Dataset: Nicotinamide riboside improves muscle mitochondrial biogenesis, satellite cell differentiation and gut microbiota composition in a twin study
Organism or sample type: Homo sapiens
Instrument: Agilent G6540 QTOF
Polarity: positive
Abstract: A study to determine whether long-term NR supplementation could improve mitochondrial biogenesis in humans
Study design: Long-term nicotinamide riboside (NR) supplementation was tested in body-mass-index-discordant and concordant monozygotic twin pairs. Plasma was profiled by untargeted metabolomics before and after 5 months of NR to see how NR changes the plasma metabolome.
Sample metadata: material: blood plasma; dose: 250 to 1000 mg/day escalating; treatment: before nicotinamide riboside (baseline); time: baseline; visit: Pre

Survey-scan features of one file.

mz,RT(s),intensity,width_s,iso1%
279.159,557,5.3e2,30,-
419.315,557,4.0e2,25,-
103.050,557,4.0e2,5,-
537.535,558,7.3e2,69,-
527.435,558,4.6e2,3,-
84.959,558,4.1e2,4,-
226.159,559,4.7e2,40,-
428.339,559,4.2e2,11,-
350.327,559,6.4e2,10,-
408.369,559,5.0e2,18,-
242.222,560,4.6e2,10,-
393.292,560,4.5e2,27,-
195.185,560,5.8e2,19,-
584.472,560,5.1e2,10,-
203.064,560,4.6e2,20,-
225.130,560,4.1e2,9,-
239.149,561,7.3e2,4,-
148.110,561,4.1e2,5,-
135.044,562,4.0e2,8,-
129.103,562,6.5e2,5,-
437.347,563,6.5e2,5,-
227.175,563,5.3e2,8,-
675.680,563,4.3e2,5,-
364.340,563,4.6e2,13,-
199.131,564,8.2e2,5,-
226.181,564,5.1e2,10,-
325.205,564,3.8e2,5,-
149.023,565,9.5e2,27,-
244.191,565,8.5e2,25,-
124.039,565,5.4e2,27,-
384.347,566,8.6e2,46,-
225.131,566,6.4e2,12,-
177.958,567,5.3e2,9,-
193.929,567,4.9e2,30,-
229.199,567,4.8e2,10,-
384.402,568,7.0e2,12,-
380.338,568,5.8e2,14,-
408.363,568,5.3e2,6,-
114.091,569,5.3e2,6,-
565.568,569,4.5e2,6,-
227.170,570,5.7e2,5,-
218.984,571,6.6e2,10,-
145.984,571,4.6e2,21,-
181.135,571,4.3e2,5,-
239.083,571,4.6e2,17,-
325.201,571,4.5e2,3,-
340.351,572,7.1e2,7,-
468.390,573,5.9e2,26,-
145.076,573,5.3e2,27,-
395.169,573,4.3e2,5,-
408.368,573,5.1e2,9,-
103.050,573,4.9e2,21,-
614.487,573,4.0e2,16,-
279.161,574,8.1e2,11,-
234.999,574,5.9e2,7,-
227.179,574,5.7e2,5,-
212.144,574,4.8e2,10,-
310.308,574,4.8e2,4,-
157.170,574,4.4e2,11,-
385.351,574,3.8e2,11,-
208.133,576,8.9e2,8,-
235.092,576,8.1e2,6,-
394.165,576,1.6e3,12,-
439.380,577,4.5e2,9,-
284.295,577,4.1e2,26,-
123.056,577,7.5e2,6,-
199.128,577,5.7e2,10,-
177.957,577,4.0e2,6,-
161.071,579,4.1e2,5,-
275.934,579,4.9e2,15,-
325.202,580,6.5e2,7,-
111.055,580,6.1e2,6,-
203.063,581,5.2e2,12,-
322.284,581,5.0e2,12,-
131.161,581,4.0e2,3,-
165.111,581,5.8e2,13,-
614.487,582,4.1e2,4,-
225.131,582,6.3e2,13,-
540.446,582,5.0e2,15,-
112.039,583,8.5e2,4,-
141.959,583,8.2e2,37,-
212.141,583,4.1e2,5,-
428.338,584,6.5e2,4,-
137.071,584,4.4e2,10,-
346.011,584,3.8e2,5,-
384.347,584,9.8e2,7,-
195.185,584,4.3e2,6,-
350.326,585,5.4e2,9,-
273.252,585,4.0e2,4,-
584.470,585,4.0e2,9,-
234.956,586,4.8e2,3,-
226.180,587,5.4e2,7,-
135.054,587,4.0e2,12,-
237.233,588,8.0e2,40,-
291.907,588,6.5e2,4,-
239.147,588,6.1e2,6,-
212.144,588,4.6e2,7,-
419.317,588,4.3e2,4,-
150.113,588,3.9e2,9,-
210.158,589,4.3e2,10,-
325.206,590,3.8e2,5,-
272.233,590,4.1e2,9,-
218.986,591,6.5e2,9,-
114.091,591,4.4e2,12,-
229.199,592,8.9e2,4,-
137.071,592,5.0e2,4,-
496.422,592,5.0e2,8,-
251.185,592,4.3e2,9,-
111.091,592,5.0e2,15,-
84.959,592,4.9e2,14,-
124.039,592,4.0e2,9,-
452.397,593,4.8e2,10,-
340.351,593,4.5e2,12,-
181.169,593,4.0e2,9,-
145.985,593,3.8e2,15,-
214.253,593,3.8e2,23,-
234.998,594,7.8e2,2,-
393.289,594,5.2e2,20,-
227.172,596,7.2e2,9,-
239.082,597,5.3e2,12,-
243.287,597,4.6e2,10,-
237.230,598,6.3e2,4,-
556.440,598,5.5e2,9,-
428.335,598,4.3e2,9,-
122.054,598,1.3e3,26,-
218.982,599,5.5e2,8,-
111.055,599,5.1e2,11,-
395.166,599,4.9e2,5,-
273.254,599,4.6e2,8,-
372.346,599,4.4e2,8,-
177.957,599,4.8e2,22,-
212.143,600,4.7e2,6,-
211.089,600,3.8e2,5,-
209.136,601,7.5e2,4,-
225.133,601,5.8e2,14,-
316.320,601,5.4e2,4,-
146.080,601,4.0e2,14,-
195.185,602,7.1e2,21,-
193.930,603,6.1e2,18,-
199.129,603,7.3e2,4,-
295.213,603,5.6e2,3,-
112.039,604,7.0e2,12,-
225.132,604,7.0e2,4,-
150.113,604,6.1e2,24,-
452.393,604,5.6e2,12,-
193.973,605,4.0e2,4,-
380.337,606,6.0e2,4,-
90.935,606,3.9e2,6,-
272.234,606,3.9e2,11,-
89.059,606,3.7e2,7,-
384.402,606,7.6e2,6,-
203.064,606,6.3e2,27,-
279.160,606,5.3e2,13,-
139.049,606,5.2e2,22,-
422.326,606,4.2e2,10,-
132.101,607,1.0e3,3,-
496.418,607,6.3e2,5,-
199.134,607,5.4e2,10,-
141.101,607,3.8e2,6,-
312.361,607,4.7e2,4,-
676.679,607,4.1e2,16,-
156.112,607,3.9e2,4,-
325.202,608,5.1e2,7,-
369.383,608,4.4e2,9,-
428.337,608,4.1e2,16,-
310.310,609,7.8e2,10,-
235.001,609,5.7e2,7,-
212.147,610,4.8e2,6,-
243.286,610,4.6e2,3,-
239.148,611,6.5e2,18,-
111.091,611,4.4e2,6,-
225.130,612,7.0e2,6,-
708.513,612,5.9e2,12,-
182.135,612,4.5e2,7,-
145.076,612,4.0e2,12,-
182.985,612,1.0e3,37,-
251.184,612,7.6e2,9,-
279.162,612,5.8e2,7,-
114.066,612,5.7e2,10,-
146.077,612,5.5e2,9,-
226.160,613,5.7e2,10,-
199.143,613,4.3e2,4,-
139.049,614,8.1e2,5,-
213.103,614,4.1e2,6,-
243.132,614,3.9e2,6,-
145.985,614,4.1e2,18,-
227.174,615,6.6e2,16,-
129.102,615,6.5e2,8,-
181.134,615,3.9e2,6,-
229.198,615,5.5e2,11,-
350.326,615,4.7e2,13,-
279.159,616,6.7e2,17,-
234.999,616,4.2e2,18,-
394.351,617,7.4e2,12,-
354.338,617,5.6e2,4,-
281.197,618,5.3e2,4,-
429.403,618,4.0e2,9,-
325.206,619,4.8e2,4,-
424.363,620,4.1e2,24,-
165.110,620,7.9e2,4,-
209.137,620,6.2e2,13,-
369.384,620,4.3e2,8,-
148.111,621,6.1e2,3,-
537.534,621,7.2e2,18,-
350.328,621,4.9e2,5,-
195.184,622,6.2e2,3,-
123.085,622,5.8e2,9,-
322.284,622,4.8e2,24,-
114.091,622,4.3e2,6,-
358.368,622,4.2e2,12,-
208.133,623,8.6e2,4,-
223.991,623,4.0e2,6,-
240.177,623,3.9e2,5,-
340.349,624,4.1e2,15,-
272.231,624,4.0e2,9,-
236.149,625,4.0e2,8,-
222.113,625,1.2e3,13,-
172.956,625,6.2e2,9,-
428.336,625,4.7e2,12,-
310.311,626,4.3e2,4,-
59.048,626,3.9e2,8,-
312.362,627,4.9e2,10,-
197.125,628,4.4e2,10,-
312.236,628,4.2e2,10,-
537.533,628,6.6e2,3,-
157.134,628,5.0e2,4,-
199.129,628,4.3e2,4,-
325.204,628,3.8e2,12,-
227.174,629,7.1e2,10,-
394.355,629,4.4e2,4,-
145.985,629,5.1e2,6,-
229.200,629,4.4e2,5,-
196.155,630,6.1e2,7,-
350.326,631,4.6e2,10,-
209.139,631,7.7e2,13,-
114.066,631,3.8e2,14,-
119.089,632,1.3e3,5,-
123.083,632,6.7e2,10,-
422.327,632,5.1e2,8,-
298.223,632,4.6e2,5,-
193.143,633,1.4e3,18,-
152.118,633,1.2e3,9,-
185.128,633,4.7e2,8,-
152.100,633,4.2e2,8,-
142.098,634,7.0e2,8,-
197.130,634,4.8e2,5,-
240.183,634,3.9e2,6,-
435.322,636,1.2e3,98,-
143.118,636,5.4e2,18,-
155.082,636,4.7e2,15,-
223.116,636,4.1e2,25,-
309.227,636,8.5e2,17,-
150.113,636,7.7e2,12,-
210.134,636,4.6e2,6,-
193.107,636,3.8e2,7,-
117.091,637,4.7e2,9,-
295.212,638,1.1e3,23,-
252.183,638,3.7e2,8,-
168.123,639,2.0e3,15,-
209.137,639,7.2e2,10,-
312.239,639,6.1e2,14,-
182.138,639,5.4e2,12,-
208.134,639,5.2e2,11,-
419.316,639,4.9e2,10,-
369.385,639,4.3e2,12,-
235.000,639,5.3e2,12,-
213.153,639,4.6e2,6,-
141.066,639,4.5e2,5,-
237.170,640,1.8e3,18,-
145.985,640,4.8e2,10,-
229.199,640,4.8e2,4,-
199.142,640,4.2e2,6,-
272.232,640,4.1e2,15,-
196.125,641,7.5e2,16,-
340.353,641,5.1e2,8,-
298.221,641,4.7e2,9,-
251.186,642,9.9e2,10,-
165.112,642,8.1e2,24,-
707.492,642,7.2e2,6,-
223.155,642,1.5e3,12,-
179.128,642,8.2e2,19,-
281.196,643,6.7e2,9,-
199.132,643,6.3e2,13,-
582.590,643,4.2e2,5,-
351.330,643,3.9e2,6,-
89.060,643,5.8e2,21,-
550.628,643,5.0e2,5,-
742.622,643,4.7e2,6,-
152.099,643,4.6e2,6,-
209.102,643,4.1e2,4,-
172.956,644,6.8e2,12,-
522.598,644,5.7e2,4,-
513.420,644,4.4e2,5,-
256.173,645,5.5e2,10,-
243.288,645,4.4e2,18,-
756.637,645,3.8e2,7,-
325.203,645,5.3e2,9,-
239.150,646,1.1e3,26,-
193.929,646,4.0e2,11,-
812.698,646,3.8e2,5,-
152.099,647,4.2e2,6,-
340.349,647,4.1e2,5,-
226.177,648,7.7e2,5,-
600.473,648,5.9e2,7,-
372.272,648,3.8e2,4,-
229.199,650,3.9e2,7,-
311.317,651,9.0e2,4,-
700.625,651,7.8e2,6,43
196.124,651,4.8e2,8,-
683.599,652,6.9e2,6,-
124.039,652,6.8e2,13,-
223.990,652,4.9e2,21,-
768.705,652,4.6e2,4,-
391.339,652,4.3e2,10,-
123.098,653,5.7e2,12,-
369.383,653,4.8e2,7,-
848.769,653,4.4e2,6,53
796.737,653,3.8e2,7,78
822.753,653,4.2e2,11,-
836.764,653,3.7e2,6,-
229.195,654,6.3e2,5,-
810.753,654,4.3e2,7,-
294.207,655,3.8e2,4,-
850.785,655,3.8e2,9,-
152.118,655,3.8e2,4,-
824.768,656,4.3e2,9,-
876.800,656,4.3e2,9,-
902.818,656,5.0e2,12,-
283.175,656,4.5e2,12,-
159.158,657,5.9e2,9,-
541.452,657,4.8e2,13,-
605.389,657,4.1e2,3,-
214.179,658,8.5e2,6,-
425.363,658,7.3e2,6,-
251.185,658,7.1e2,9,-
659.505,658,4.0e2,6,-
234.098,658,4.7e2,14,-
245.195,658,4.1e2,11,-
213.145,659,4.9e2,10,-
165.109,659,4.4e2,5,-
440.382,659,4.0e2,6,-
604.385,659,8.7e2,24,-
676.677,660,4.5e2,9,-
119.087,660,3.9e2,9,-
352.323,661,6.9e2,21,-
112.039,661,5.3e2,3,-
208.171,661,5.8e2,6,-
257.223,661,4.5e2,5,-
325.202,662,7.1e2,10,-
364.309,662,6.0e2,9,-
139.122,662,5.8e2,6,-
528.426,662,4.9e2,4,-
149.070,662,4.2e2,9,-
211.168,662,4.0e2,8,-
377.325,662,1.2e3,15,-
227.175,662,9.8e2,6,-
541.450,662,8.3e2,17,-
462.319,662,6.7e2,9,-
563.467,662,3.9e2,3,-
297.241,663,3.9e2,15,-
605.383,664,4.4e2,6,-
230.175,664,4.3e2,10,-
440.355,664,3.9e2,7,-
172.134,664,3.9e2,14,-
200.166,664,5.3e2,9,-
226.123,664,5.3e2,10,-
372.346,664,5.1e2,12,-
211.086,664,4.1e2,15,-
196.127,664,4.0e2,12,-
131.082,664,3.8e2,5,-
239.082,665,1.4e3,8,-
337.325,665,9.3e2,25,-
62.929,665,5.0e2,4,-
341.356,665,4.3e2,13,-
676.674,665,4.2e2,5,-
253.102,665,3.8e2,4,-
341.131,665,3.7e2,13,-
454.374,666,5.4e2,14,-
572.450,666,5.3e2,5,-
422.346,666,4.6e2,12,-
256.229,666,4.5e2,9,-
193.146,667,5.2e2,10,-
440.375,667,4.5e2,7,-
251.156,667,9.9e2,7,-
392.293,667,5.2e2,7,-
429.339,667,4.8e2,17,-
283.280,667,4.7e2,4,-
283.173,667,4.0e2,6,-
206.190,668,6.9e2,4,-
216.195,668,5.1e2,11,-
138.056,668,4.4e2,7,-
172.098,668,4.3e2,6,-
645.500,668,4.2e2,15,-
311.188,668,3.8e2,9,-
318.023,668,3.8e2,12,-
358.093,669,9.3e2,33,-
138.102,669,5.2e2,26,-
392.342,669,4.9e2,9,-
183.102,669,3.9e2,6,-
208.171,669,5.6e2,6,-
